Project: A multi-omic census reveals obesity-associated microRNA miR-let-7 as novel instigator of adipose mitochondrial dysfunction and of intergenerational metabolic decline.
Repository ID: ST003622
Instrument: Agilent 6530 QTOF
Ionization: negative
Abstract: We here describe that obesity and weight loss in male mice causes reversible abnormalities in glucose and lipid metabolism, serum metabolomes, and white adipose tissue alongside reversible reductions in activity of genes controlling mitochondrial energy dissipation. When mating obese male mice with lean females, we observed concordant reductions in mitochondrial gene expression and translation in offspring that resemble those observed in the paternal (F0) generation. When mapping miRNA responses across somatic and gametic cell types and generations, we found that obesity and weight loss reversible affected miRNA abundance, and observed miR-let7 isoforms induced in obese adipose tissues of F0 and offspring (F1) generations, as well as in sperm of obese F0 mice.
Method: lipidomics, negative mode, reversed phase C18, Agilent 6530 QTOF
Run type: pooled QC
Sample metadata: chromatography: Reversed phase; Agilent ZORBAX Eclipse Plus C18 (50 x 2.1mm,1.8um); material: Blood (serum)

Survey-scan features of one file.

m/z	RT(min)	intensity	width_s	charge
768.598	7.11	1.2e3	10	-
223.185	7.11	1.2e3	3	-
880.666	7.12	1.5e3	7	1
352.217	7.12	1.1e3	40	-
738.591	7.12	1.1e3	8	-
716.598	7.13	1.4e3	10	-
722.624	7.13	1.2e3	7	-
958.687	7.13	1.1e3	5	1
269.093	7.15	1.9e3	27	-
944.604	7.15	1.5e3	6	-
374.999	7.16	2.1e3	3	-
684.614	7.16	1.6e3	8	-
397.230	7.16	1.3e3	24	-
638.575	7.16	1.2e3	6	-
96.972	7.16	1.1e3	5	-
592.569	7.16	2.7e3	7	1
341.114	7.16	1.9e3	60	-
1026.597	7.16	1.6e3	6	-
253.037	7.16	1.3e3	10	-
203.034	7.16	1.1e3	4	-
682.612	7.17	2.0e3	9	-
174.008	7.17	1.2e3	8	-
900.674	7.17	1.2e3	8	1
1197.755	7.18	1.5e3	5	1
956.976	7.19	2.0e3	46	-
233.033	7.19	2.0e3	13	-
376.106	7.19	2.0e3	61	-
983.008	7.19	1.4e3	21	-
311.172	7.19	1.3e3	23	-
409.407	7.19	1.3e3	8	-
395.388	7.19	1.1e3	4	-
283.041	7.20	1.7e3	8	-
403.009	7.20	1.3e3	49	-
374.995	7.21	2.1e3	2	-
223.144	7.22	1.9e3	13	-
96.971	7.22	1.2e3	42	-
710.628	7.24	1.8e3	11	-
572.436	7.24	1.7e3	7	-
423.145	7.24	1.2e3	13	-
703.005	7.25	1.5e3	42	-
269.250	7.25	1.3e3	7	-
872.684	7.25	1.2e3	8	-
682.598	7.26	2.1e3	6	-
225.014	7.26	1.6e3	18	-
179.061	7.26	1.3e3	21	-
362.985	7.26	1.3e3	18	-
618.584	7.27	3.2e3	13	1
1119.712	7.27	1.4e3	7	-
1037.711	7.28	2.5e3	7	1
197.054	7.28	2.0e3	24	-
181.075	7.28	1.5e3	22	-
876.704	7.28	1.4e3	6	-
664.589	7.28	1.4e3	8	1
697.546	7.29	1.9e3	7	-
887.701	7.29	1.8e3	6	-
709.613	7.29	1.2e3	6	-
956.700	7.30	3.3e3	8	-
197.056	7.30	1.8e3	8	-
916.708	7.30	1.6e3	7	1
297.086	7.30	1.2e3	7	-
864.665	7.31	2.3e3	7	-
421.161	7.31	2.2e3	59	-
957.689	7.31	1.5e3	8	-
886.697	7.31	2.6e3	7	-
888.707	7.31	1.5e3	7	-
234.979	7.31	1.3e3	3	-
444.985	7.31	1.2e3	39	-
653.583	7.31	1.1e3	4	-
942.687	7.32	1.8e3	7	1
283.036	7.32	1.7e3	4	-
337.234	7.32	1.6e3	19	-
891.688	7.32	1.2e3	7	1
221.005	7.33	1.4e3	25	-
943.685	7.33	1.3e3	6	-
865.667	7.33	1.1e3	6	-
782.626	7.34	2.2e3	15	1
155.006	7.34	1.9e3	37	-
449.004	7.34	1.4e3	26	-
970.716	7.34	1.4e3	7	-
195.090	7.34	1.2e3	13	-
423.148	7.34	1.1e3	6	-
325.186	7.35	1.2e3	5	-
335.038	7.36	1.3e3	23	-
158.942	7.36	1.5e3	21	-
340.129	7.36	1.3e3	15	-
311.173	7.36	1.1e3	8	-
197.967	7.37	1.8e3	47	-
826.677	7.38	3.3e3	6	1
203.031	7.38	1.4e3	16	-
737.594	7.38	1.3e3	10	-
827.678	7.39	2.1e3	5	-
174.006	7.39	1.9e3	33	-
233.033	7.39	1.6e3	27	-
417.038	7.39	1.2e3	39	-
101.006	7.40	2.5e3	52	-
708.610	7.40	2.3e3	19	1
353.207	7.40	1.8e3	137	-
202.035	7.40	1.2e3	11	-
422.137	7.40	2.4e3	24	-
657.566	7.40	1.8e3	14	1
155.010	7.41	1.9e3	11	-
401.142	7.41	1.2e3	23	-
283.039	7.42	1.9e3	4	-
808.644	7.42	1.4e3	8	-
423.142	7.42	1.3e3	9	-
695.639	7.43	1.9e3	9	-
219.009	7.43	1.4e3	12	-
288.018	7.43	1.2e3	5	-
730.618	7.44	1.2e3	12	1
138.025	7.45	1.3e3	26	-
181.077	7.45	1.2e3	10	-
799.597	7.45	1.1e3	6	1
101.004	7.45	2.3e3	5	-
684.614	7.45	1.7e3	7	1
729.640	7.45	1.3e3	11	-
225.020	7.45	1.1e3	4	-
723.568	7.46	2.3e3	6	-
341.117	7.46	1.6e3	6	-
449.002	7.46	1.5e3	14	-
240.983	7.46	1.1e3	16	-
798.595	7.47	1.7e3	5	-
297.088	7.47	1.3e3	15	-
397.232	7.47	1.2e3	13	-
734.623	7.48	1.5e3	7	-
754.624	7.48	1.5e3	5	-
311.172	7.48	1.1e3	9	-
280.986	7.48	1.1e3	3	-
707.601	7.49	3.1e3	6	-
682.585	7.49	2.9e3	11	1
644.595	7.49	2.8e3	5	1
269.095	7.49	1.4e3	5	-
158.942	7.49	1.3e3	9	-
613.006	7.49	1.3e3	35	-
203.032	7.49	1.3e3	15	-
382.016	7.49	1.2e3	29	-
840.615	7.49	1.1e3	9	-
309.179	7.50	2.2e3	35	-
300.014	7.50	1.8e3	42	-
234.980	7.50	1.2e3	32	-
197.054	7.51	2.1e3	23	-
219.012	7.51	1.3e3	14	-
606.584	7.52	1.7e3	6	1
179.061	7.52	1.5e3	25	-
728.634	7.53	2.6e3	11	-
337.235	7.53	1.5e3	18	-
651.606	7.53	1.5e3	6	-
710.630	7.53	1.4e3	12	-
325.186	7.53	1.1e3	11	-
701.023	7.54	1.4e3	33	-
171.104	7.54	1.3e3	6	-
711.636	7.54	1.1e3	6	-
824.610	7.55	2.1e3	7	1
652.603	7.55	1.4e3	4	-
755.653	7.55	1.4e3	4	-
696.621	7.55	1.2e3	8	-
956.983	7.55	1.2e3	4	-
751.009	7.55	1.1e3	49	-
98.945	7.55	1.1e3	20	-
669.591	7.55	2.5e3	8	-
155.006	7.55	2.4e3	13	-
754.657	7.55	2.0e3	6	1
720.579	7.55	1.9e3	7	-
225.013	7.55	1.5e3	2	-
669.007	7.55	1.5e3	34	-
784.664	7.55	1.2e3	6	1
365.035	7.55	1.1e3	13	-
269.251	7.56	1.2e3	6	-
670.583	7.58	1.7e3	8	1
221.003	7.58	1.5e3	6	-
202.039	7.58	1.3e3	11	-
283.035	7.59	1.6e3	7	-
415.311	7.59	1.4e3	15	-
217.125	7.60	2.2e3	3	-
808.627	7.60	2.1e3	7	-
280.984	7.60	1.5e3	15	-
632.600	7.60	1.4e3	7	1
531.005	7.60	1.3e3	62	-
374.994	7.61	2.3e3	6	-
695.607	7.61	1.7e3	8	1
931.729	7.61	1.7e3	7	1
225.014	7.61	1.3e3	2	-
447.036	7.61	1.2e3	3	-
856.689	7.62	2.6e3	8	1
746.597	7.62	2.0e3	10	-
892.686	7.62	1.9e3	7	1
747.590	7.62	1.2e3	5	-
893.682	7.64	1.4e3	7	-
930.726	7.64	2.3e3	7	-
335.039	7.64	1.4e3	32	-
121.034	7.65	1.3e3	5	-
221.005	7.66	1.6e3	4	-
984.741	7.67	3.1e3	6	1
98.943	7.68	1.2e3	7	-
311.173	7.68	1.2e3	9	-
195.085	7.69	1.3e3	5	-
376.106	7.69	1.6e3	10	-
965.999	7.69	1.2e3	72	-
960.742	7.70	2.5e3	7	1
283.036	7.70	1.9e3	5	-
430.159	7.70	1.1e3	22	-
113.074	7.71	2.8e3	5	-
181.074	7.72	1.2e3	8	-
203.035	7.72	1.1e3	3	-
668.610	7.73	2.1e3	13	-
422.137	7.73	2.1e3	30	-
219.009	7.73	1.4e3	18	-
225.016	7.73	1.3e3	8	-
202.036	7.73	1.2e3	12	-
796.631	7.74	1.8e3	9	1
288.019	7.74	1.2e3	4	-
868.630	7.74	1.1e3	8	-
283.040	7.75	2.3e3	3	-
822.647	7.75	1.8e3	6	1
744.632	7.75	1.5e3	10	-
746.621	7.75	1.3e3	4	-
956.981	7.75	1.3e3	32	-
709.653	7.76	3.3e3	8	-
421.160	7.76	2.2e3	26	-
745.632	7.76	1.4e3	11	-
772.663	7.76	1.2e3	8	1
715.626	7.77	2.7e3	7	-
171.101	7.78	1.5e3	18	-
832.623	7.78	1.1e3	6	-
319.233	7.78	1.1e3	33	-
238.999	7.79	1.3e3	4	-
367.360	7.79	1.2e3	24	-
1010.757	7.79	2.4e3	8	1
223.144	7.79	2.1e3	4	-
101.003	7.79	2.0e3	2	-
987.762	7.79	1.9e3	8	-
269.093	7.79	1.5e3	18	-
716.623	7.79	1.4e3	9	1
337.235	7.80	1.7e3	17	-
485.011	7.80	1.3e3	25	-
291.203	7.81	2.1e3	7	-
138.024	7.81	1.3e3	42	-
363.254	7.81	1.1e3	34	-
742.649	7.82	1.6e3	11	1
159.113	7.82	1.1e3	20	-
986.758	7.83	2.7e3	8	-
305.219	7.83	2.6e3	18	-
650.612	7.83	1.2e3	11	-
470.037	7.84	1.5e3	52	-
269.249	7.84	1.4e3	18	-
311.173	7.84	1.3e3	18	-
288.024	7.84	1.3e3	3	-
277.187	7.85	2.2e3	38	-
155.033	7.85	1.3e3	13	-
325.190	7.85	1.1e3	9	-
738.660	7.86	2.5e3	10	1
221.001	7.86	1.6e3	9	-
219.011	7.89	1.4e3	5	-
221.004	7.89	1.4e3	12	-
113.075	7.92	2.7e3	6	-
530.999	7.92	1.5e3	3	-
269.094	7.92	1.4e3	2	-
282.256	7.93	1.8e3	80	-
587.005	7.93	1.4e3	51	-
96.971	7.93	1.1e3	3	-
155.033	7.94	1.1e3	3	-
227.205	7.95	1.3e3	24	-
171.108	7.96	1.1e3	3	-
219.008	7.97	1.4e3	3	-
234.980	7.98	1.2e3	9	-
423.143	7.98	1.2e3	10	-
233.032	7.98	1.2e3	9	-
417.323	7.98	1.2e3	25	-
223.144	7.99	2.2e3	9	-
288.024	7.99	1.2e3	3	-
181.073	7.99	1.1e3	19	-
217.126	8.00	2.6e3	28	-
341.114	8.00	2.0e3	51	-
118.974	8.00	1.5e3	41	-
340.128	8.00	1.2e3	33	-
765.627	8.00	1.2e3	9	-
209.009	8.02	2.6e3	66	-
723.669	8.03	1.2e3	11	-
365.035	8.03	1.1e3	2	-
685.609	8.04	2.8e3	8	-
101.005	8.04	2.3e3	14	-
376.105	8.04	1.8e3	19	-
695.006	8.04	1.5e3	48	-
269.092	8.04	1.4e3	2	-
202.990	8.04	1.1e3	18	-
736.626	8.05	2.6e3	7	1
722.665	8.05	2.5e3	10	-
225.021	8.05	1.5e3	8	-
113.075	8.06	2.7e3	6	-
359.001	8.06	2.1e3	69	-
203.030	8.06	1.8e3	10	-
219.012	8.06	1.4e3	5	-
482.158	8.06	1.1e3	6	-
611.313	8.07	1.1e3	36	-
101.008	8.08	2.0e3	3	-
171.103	8.08	1.3e3	9	-
240.099	8.09	1.4e3	21	-
181.074	8.09	1.2e3	14	-
664.627	8.10	2.0e3	9	1
240.981	8.10	1.1e3	16	-
732.634	8.11	1.1e3	11	-
756.669	8.12	2.4e3	7	-
159.081	8.12	1.7e3	5	-
826.626	8.13	2.3e3	6	1
421.158	8.13	1.6e3	3	-
786.678	8.13	1.4e3	5	1
686.606	8.13	1.4e3	11	1
692.649	8.13	1.4e3	7	1
375.179	8.13	1.1e3	2	-
806.652	8.13	1.9e3	8	1
762.626	8.13	1.6e3	6	1
155.034	8.14	1.2e3	4	-
755.657	8.14	1.2e3	8	-
757.671	8.14	1.1e3	7	-
1013.777	8.15	2.4e3	7	-
710.649	8.15	1.6e3	8	-
269.091	8.16	1.4e3	5	-
303.003	8.16	1.1e3	4	-
725.645	8.17	1.5e3	9	-
297.087	8.17	1.3e3	49	-
421.162	8.18	1.6e3	24	-
305.220	8.18	2.1e3	24	-
1014.790	8.18	1.8e3	15	-
321.006	8.18	1.7e3	74	-
307.030	8.18	1.1e3	30	-
724.648	8.19	2.9e3	8	-
233.034	8.19	1.3e3	8	-
367.002	8.19	1.2e3	17	-
777.010	8.19	1.1e3	45	-
159.114	8.19	1.1e3	9	-
96.970	8.19	1.1e3	78	-
134.050	8.19	1.1e3	12	-
375.182	8.20	1.3e3	28	-
567.012	8.20	1.2e3	67	-
113.075	8.21	2.9e3	2	-
225.023	8.22	1.5e3	3	-
179.060	8.22	1.5e3	40	-
195.089	8.22	1.4e3	4	-
269.249	8.22	1.2e3	15	-
253.036	8.23	1.6e3	29	-
454.122	8.23	1.5e3	30	-
990.787	8.23	1.3e3	10	1
309.178	8.24	2.2e3	15	-
155.032	8.24	1.3e3	6	-
121.035	8.25	2.1e3	68	-
138.024	8.25	1.5e3	44	-
720.651	8.25	1.3e3	10	1
223.145	8.27	2.3e3	15	-
219.010	8.27	1.6e3	15	-
1015.793	8.27	1.2e3	12	-
146.974	8.27	1.1e3	16	-
276.996	8.27	3.2e3	85	-
233.032	8.27	1.2e3	9	-
98.944	8.27	1.1e3	35	-
101.004	8.28	2.2e3	19	-
159.080	8.28	1.9e3	5	-
499.173	8.28	1.5e3	36	-
288.015	8.28	1.3e3	7	-
1038.789	8.28	1.2e3	7	-
59.080	8.29	3.3e3	8	-
687.009	8.29	1.3e3	14	-
482.153	8.29	1.2e3	32	-
160.979	8.31	1.8e3	83	-
130.948	8.31	1.6e3	149	-
182.993	8.31	1.2e3	17	-
283.036	8.32	2.2e3	33	-
850.674	8.32	1.3e3	8	1
403.122	8.32	1.2e3	28	-
736.683	8.32	3.3e3	9	1
321.008	8.32	1.8e3	16	-
301.009	8.32	1.2e3	3	-
113.074	8.33	3.2e3	7	-
197.967	8.33	1.7e3	30	-
423.147	8.33	1.3e3	2	-
159.080	8.34	1.8e3	6	-
680.640	8.34	1.6e3	3	1
965.998	8.34	1.5e3	102	-
225.015	8.34	1.5e3	3	-
217.126	8.35	2.6e3	8	-
477.468	8.35	1.8e3	8	1
417.041	8.35	1.3e3	31	-
288.016	8.35	1.2e3	4	-
221.003	8.37	2.0e3	31	-
672.606	8.37	1.7e3	6	1
824.663	8.37	1.4e3	9	1
118.974	8.37	1.7e3	19	-
697.651	8.38	2.5e3	9	1
712.656	8.38	1.6e3	5	-
417.035	8.38	1.3e3	4	-
202.990	8.38	1.1e3	22	-
680.652	8.39	2.1e3	12	1
750.626	8.39	1.3e3	7	-
746.646	8.39	1.1e3	9	1
283.039	8.40	2.7e3	10	-
794.650	8.40	1.9e3	12	-
367.003	8.40	1.4e3	6	-
523.006	8.40	1.3e3	51	-
678.640	8.40	1.2e3	9	1
288.021	8.41	1.4e3	5	-
297.089	8.41	1.2e3	5	-
240.101	8.41	1.1e3	17	-
